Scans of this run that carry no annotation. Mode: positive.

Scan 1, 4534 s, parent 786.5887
184.020 <100>
184.821 <5>
768.677 <9>
769.714 <5>

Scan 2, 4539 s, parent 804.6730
183.992 <100>
786.599 <6>
787.554 <5>

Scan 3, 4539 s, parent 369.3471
95.084 <9>
109.100 <11>
121.100 <5>
123.115 <7>
135.115 <16>
147.115 <19>
149.130 <9>
161.130 <19>
175.146 <9>
189.161 <7>
203.176 <7>
215.176 <8>
233.223 <5>
243.207 <9>
257.223 <7>
259.238 <9>
327.073 <16>
369.347 <100>

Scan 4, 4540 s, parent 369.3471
135.085 <40>
147.048 <41>
161.068 <61>
175.111 <47>
189.157 <45>
203.149 <67>
215.164 <52>
217.171 <37>
229.172 <35>
233.154 <81>
243.138 <100>
257.168 <71>
259.155 <65>
273.204 <49>
287.319 <92>
313.323 <39>
327.116 <69>
351.216 <95>

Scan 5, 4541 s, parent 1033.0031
647.702 <11>
687.910 <13>
705.778 <13>
747.700 <11>
758.638 <37>
920.910 <14>
924.326 <12>
934.427 <17>
969.836 <15>
972.982 <18>
973.702 <12>
974.829 <23>
994.016 <25>
996.863 <12>
999.826 <30>
1014.082 <12>
1014.883 <41>
1015.964 <100>

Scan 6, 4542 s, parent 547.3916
305.100 <100>
323.050 <16>
435.261 <55>
487.174 <6>
489.175 <7>
529.560 <20>
530.432 <44>

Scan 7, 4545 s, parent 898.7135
183.999 <100>
410.474 <12>
520.715 <8>
575.659 <7>
577.725 <14>
599.544 <16>
600.856 <7>
601.551 <15>
616.752 <7>
625.761 <9>
786.899 <14>
823.841 <7>
838.966 <7>
862.786 <16>
869.536 <9>
880.174 <16>
880.951 <30>
881.882 <94>

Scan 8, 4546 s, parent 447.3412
85.084 <8>
99.127 <11>
141.053 <50>
148.939 <8>
289.070 <100>
307.191 <28>
389.281 <6>
429.367 <19>
430.413 <5>

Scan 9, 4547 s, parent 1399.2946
304.179 <10>
407.498 <9>
445.437 <13>
619.630 <14>
711.013 <10>
755.808 <10>
776.999 <10>
783.047 <22>
851.455 <14>
856.171 <14>
966.989 <16>
1157.197 <9>
1163.270 <14>
1191.333 <11>
1340.798 <14>
1381.563 <9>
1382.587 <19>
1383.508 <100>

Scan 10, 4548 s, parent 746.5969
183.976 <100>
547.378 <7>
605.594 <24>

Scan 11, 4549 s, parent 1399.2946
339.732 <18>
395.456 <17>
619.330 <20>
719.862 <22>
734.927 <19>
797.775 <23>
927.875 <19>
1050.542 <23>
1077.561 <36>
1129.964 <21>
1134.877 <18>
1270.304 <17>
1324.964 <17>
1336.004 <22>
1357.633 <22>
1365.409 <18>
1381.339 <18>
1382.492 <100>

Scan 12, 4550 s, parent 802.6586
183.989 <100>
784.620 <5>

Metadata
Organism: Homo sapiens
Acquired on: LTQ Orbitrap Velos
Material: cultured lung cells, lipid extract
Time: 24 h
Strain: Calu-3
Extract: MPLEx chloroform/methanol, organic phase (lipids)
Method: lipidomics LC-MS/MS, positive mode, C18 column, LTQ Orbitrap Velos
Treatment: pandemic H1N1 influenza virus (Cal04)
Title: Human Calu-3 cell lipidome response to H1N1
